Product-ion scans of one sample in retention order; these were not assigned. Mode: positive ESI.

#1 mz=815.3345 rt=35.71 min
strong (>30%): 551.4521 757.4706 767.2600 779.5707 798.3436
medium (5-30%): 595.4722 691.8016 810.0192

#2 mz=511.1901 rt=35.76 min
strong (>30%): 455.1273 511.1904
medium (5-30%): 223.0513 224.0547 225.0570 280.1173 281.1201 454.1252
weak (<5%): 241.0620 242.0650 243.0664 279.1138 297.1257 298.1271 299.1296 398.0630 399.0650 453.1224

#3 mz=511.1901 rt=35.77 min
strong (>30%): 455.1337
medium (5-30%): 222.9911 223.9715 454.1375
weak (<5%): 224.9635 279.0798 280.0610 281.0407 398.0948 399.1496 453.2553

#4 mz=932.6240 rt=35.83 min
strong (>30%): 341.3491 798.5339 847.6086 873.6693 875.5947 886.7047 895.3112 914.7556
medium (5-30%): 282.1642 481.8493 511.7033 567.1899 571.3551 628.3705 764.6855 791.7151 808.5836 845.5991 848.2878

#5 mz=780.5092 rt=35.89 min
strong (>30%): 184.0240 639.6324 721.5233
medium (5-30%): 441.1955 515.5398 583.7262 630.5655 668.5597 702.5530 724.5692 736.7913 762.4878
weak (<5%): 280.8885 355.2091 360.1621 364.6551 373.0581 395.3996 404.3581 440.3344 479.2759 495.3823 524.2866 534.1998 561.5706 645.3954 666.4849 679.5104 681.5052 682.5944 720.5414

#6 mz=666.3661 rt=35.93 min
strong (>30%): 509.1845 621.3095
medium (5-30%): 271.2051 279.1140 335.1764 433.1531 453.1213 565.2462
weak (<5%): 213.1635 215.1426 223.0515 241.1947 243.1740

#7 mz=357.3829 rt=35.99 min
strong (>30%): 113.1456 115.1369 240.9836 245.1723 255.0843 301.1160 314.3711 339.3749 340.1017
medium (5-30%): 95.0799 96.0618 97.0912 128.9451 151.1444 158.0546 179.2299 183.2202 244.0274 257.2532 265.2263 271.8249 281.8920 285.2103 296.2363 299.0616

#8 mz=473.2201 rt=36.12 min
strong (>30%): 417.1452
medium (5-30%): 361.1848 455.3526
weak (<5%): 343.2119 418.2110 428.2532 441.4601 456.2432

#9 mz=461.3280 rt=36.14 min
strong (>30%): 322.2810 443.2968 444.2693
medium (5-30%): 206.0622 208.0017 360.2237 378.2440 445.2838
weak (<5%): 170.0244 179.1057 219.9763 266.1683 408.4207

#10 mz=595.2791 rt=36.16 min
strong (>30%): 539.2090 578.0642
medium (5-30%): 239.1968 455.4899 464.5356 502.1667 510.0536 523.1791 532.6468 538.2585 549.4689 551.0367 576.5892
weak (<5%): 168.0304 177.0193 184.0136 209.9999 253.2786 258.9390 283.0854 312.3317 320.8426 322.0035 359.3540 363.1180 388.1004 399.2871 465.5473 497.4103 508.1161 508.9761 534.4755 539.8850 540.7198 545.2263 578.6989

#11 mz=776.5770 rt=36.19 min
strong (>30%): 758.6195
medium (5-30%): 183.9703
weak (<5%): 392.4234 633.6413 635.5676 643.4399 678.6797 694.2234 759.7671

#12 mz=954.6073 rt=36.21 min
strong (>30%): 498.4612 643.3517 654.3520 811.6189 834.6602 856.5273 869.5566 880.7605 892.3444 895.7157 896.6134 898.3119 917.9592 936.3805 937.7581
medium (5-30%): 505.0831 533.4133 545.0717 649.5109 670.3199 672.2526 688.1586 697.1467 741.2894 810.8146 831.1396 836.5601 838.6617 842.4054 867.5781 870.7820 872.6387 891.7247 926.3864 938.4456 952.9022

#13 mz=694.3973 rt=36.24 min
strong (>30%): 357.3954 383.0270 469.2738 508.2944 528.6556 571.1334 634.9554 635.6398 636.4203 638.4513 648.6117 676.4839
medium (5-30%): 334.9762 387.0368 433.1806 437.1516 506.5551 533.4471 547.4573 561.3995 637.2230

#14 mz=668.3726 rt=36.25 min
strong (>30%): 623.3155
medium (5-30%): 336.1796 510.1877 511.1908 567.2535 622.3133
weak (<5%): 215.1425 216.1460 223.0518 224.0547 271.2053 272.2083 273.2116 279.1143 280.1172 281.1204 335.1763 337.1833 433.1531 434.1566 435.1591 453.1204 454.1253 455.1278 509.1840 566.2499

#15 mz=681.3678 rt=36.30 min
strong (>30%): 342.2520 501.5317 513.2213 557.5302 581.7828 583.8713 617.6961 618.7415 622.4180 624.1221 625.3021 635.7139
medium (5-30%): 244.0009 261.3295 263.2540 323.3343 324.1628 359.3482 375.7292 379.1783 417.1086 429.4334 441.2675 477.1732 493.2551 537.6771 563.2213 583.0315 605.3695 621.2846 623.2888 637.2300 653.6462 654.7121 663.8613 665.1290

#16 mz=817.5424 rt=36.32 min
strong (>30%): 576.2663 632.3676 817.5355
medium (5-30%): 219.0162 640.3243 688.4420 689.3303 799.6354
weak (<5%): 417.2219 425.2672 436.4023 441.2840 477.2978 516.9577 550.6332 555.0365 579.6100 599.6917 629.7816 631.0664 643.3328 658.6429 676.5629 692.6133 693.5872 703.7894 720.5372 725.1606 730.3787 755.6128 756.7432 757.7983 758.4303 774.5370 781.5168 793.4353

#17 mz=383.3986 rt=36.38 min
strong (>30%): 175.0799 243.1578 275.0235 295.3690 325.2732 338.2936 339.3335 365.1754
medium (5-30%): 83.1032 107.0527 111.1111 135.1135 136.9573 157.1307 163.0559 189.1425 197.1173 199.0316 217.1017 240.2088 249.0052 255.2238 259.2868 261.1739 267.1477 269.1801 271.2621 281.1757 293.3249 297.8991 303.2656 305.2454 309.2659 319.2398 327.1151 353.3269

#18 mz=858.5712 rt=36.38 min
strong (>30%): 184.0731 207.9977 673.5149
medium (5-30%): 110.0212 120.9658 509.2048 651.5349
weak (<5%): 149.8342 153.1616 204.1636 363.8069 508.2863 680.3450 721.5309 771.4944

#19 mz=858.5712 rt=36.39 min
strong (>30%): 673.5302 771.4938
medium (5-30%): 207.9800 402.2870 509.3613 651.5267 662.5363 674.3289 691.6063 718.0955 760.6543 822.5663 840.6593
weak (<5%): 465.3656 493.3341 500.1657 508.2549 602.5364 639.5363 676.7075 702.5243 714.4491 728.6062 734.3473 739.9124 761.6918 769.6484 772.4863 773.7552 797.5508 799.6136 812.6414 815.4658 826.4834 836.6294 841.7563

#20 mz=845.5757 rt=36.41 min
strong (>30%): 219.1740
medium (5-30%): 163.1113 184.0726 662.4819 704.4936
weak (<5%): 165.1338 173.9779 254.3164 295.0467 322.0237 336.1911 400.8991 484.9333 533.7633 721.4916 721.9197 828.0863

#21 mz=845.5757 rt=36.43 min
strong (>30%): 576.2410 632.3898 786.5387 827.5698
medium (5-30%): 219.2081 506.1830 660.6415 662.5421 704.5048 705.4932 721.3872 758.1727 787.6891 800.5189 802.5215 809.5640
weak (<5%): 184.0751 239.0919 251.0152 341.2085 486.3349 510.2384 545.6793 562.0992 577.0565 634.3478 674.3025 677.4376 686.4268 722.6517 761.0094 763.6337 784.8925 801.4944 803.1410 817.3807

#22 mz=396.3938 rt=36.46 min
strong (>30%): 223.0515 241.0617
medium (5-30%): 128.9539 159.0798 173.1495 205.0404
weak (<5%): 97.0645 113.9890 114.9553 120.8586 185.9106 221.9586 222.7613 231.2564 334.9106 367.3668

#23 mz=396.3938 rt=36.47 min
strong (>30%): 223.0609 241.0438 378.2595
medium (5-30%): 242.1480 244.1457 314.2163 332.1235 341.0550 349.3338 361.0494
weak (<5%): 284.0036

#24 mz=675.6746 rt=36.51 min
strong (>30%): 524.1945 547.6323 577.5592 615.5820 619.5659 629.3983 656.9362 658.4676
medium (5-30%): 295.1592 393.1395 505.3968 508.1406 617.6818 673.6192

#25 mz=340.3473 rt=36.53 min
strong (>30%): 305.2704 323.2849
weak (<5%): 129.0801 136.1380 143.1213 150.1188 171.1418 185.0949 186.1128 192.1473 200.1327 213.2618 214.2585 223.2701 227.2155 241.2327 242.2079 255.2701 256.2497 269.2227 270.3091 303.2776 304.3289 322.3144 324.0045

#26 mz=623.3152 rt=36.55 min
strong (>30%): 623.3157
medium (5-30%): 433.1539 434.1566 435.1590
weak (<5%): 147.1168 148.1197 159.0808 160.0829 189.1628 190.1663 215.1433 216.1464 223.0510 224.0556 244.9973 246.0013 247.0021 271.2064 272.2085 273.2125 279.1145 280.1179 295.1097 296.1152 322.0305 323.0341 336.1809 337.1853 377.0915 378.0927 379.0956 454.1262 455.1301 510.1879 511.1886 567.1964

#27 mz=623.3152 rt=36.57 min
strong (>30%): 434.1727 435.2925 511.2987 567.2800
medium (5-30%): 159.0724 242.2551 243.1260 271.3323 334.9864 337.2695 433.1947 510.4203 566.4365
weak (<5%): 193.0959 223.1335 232.2269 240.0313 241.2738 245.1889 267.1591 273.2024 281.1982 297.3093 323.2883 335.9051 351.2184 353.1706 378.1231 379.2139 447.3595 503.3051 525.2891 539.3110 551.4767 565.4178 579.8182

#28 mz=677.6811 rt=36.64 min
strong (>30%): 338.3091 339.2946 340.2739
weak (<5%): 283.3300 303.2976 321.3751 322.3851 323.3233 436.3115 524.3522 592.5798 617.2554 621.1735 631.5965 642.3706 659.5086 660.5382 661.4840

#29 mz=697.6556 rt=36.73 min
strong (>30%): 311.1610 387.2498 497.2385 599.6359 655.4003
medium (5-30%): 140.9380 167.0005 170.0831 185.0472 187.1495 196.1028 220.0896 281.1134 283.3346 291.2502 319.3470 360.3142 369.2619 377.9552 389.2145 393.3585 401.4195 442.2935 479.4837 486.5419 571.5936 577.6666 591.5003 604.5436 671.9207 679.4520 680.3432

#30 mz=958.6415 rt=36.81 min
strong (>30%): 621.2698 630.2232 873.5793
medium (5-30%): 616.0667 621.9462 631.6283 778.8885 804.6902 860.5424 861.6157 871.5026 872.5016 900.9016 901.5863 913.7952 922.7734 926.5719 940.6964
weak (<5%): 419.2540 446.2921 529.3910 565.5144 596.4680 695.4464 706.5653 731.5293 771.6500 797.7019 833.5247 843.9445 864.9667 874.2412 887.9805 914.4934 915.6920 941.6523

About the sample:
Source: Mus musculus
MS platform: LTQ Orbitrap Velos
Study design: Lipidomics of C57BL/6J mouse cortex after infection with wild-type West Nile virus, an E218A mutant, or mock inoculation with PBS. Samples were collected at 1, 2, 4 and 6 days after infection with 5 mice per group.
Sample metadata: time: 1 days; extract: MPLEx chloroform/methanol, lipid phase; strain: C57BL/6J; treatment: wild-type West Nile virus; material: brain cortex; method: LC-MS/MS lipidomics, positive mode, C18 150 mm
Dataset: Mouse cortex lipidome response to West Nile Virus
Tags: omics, lipidomics, WNV
MassIVE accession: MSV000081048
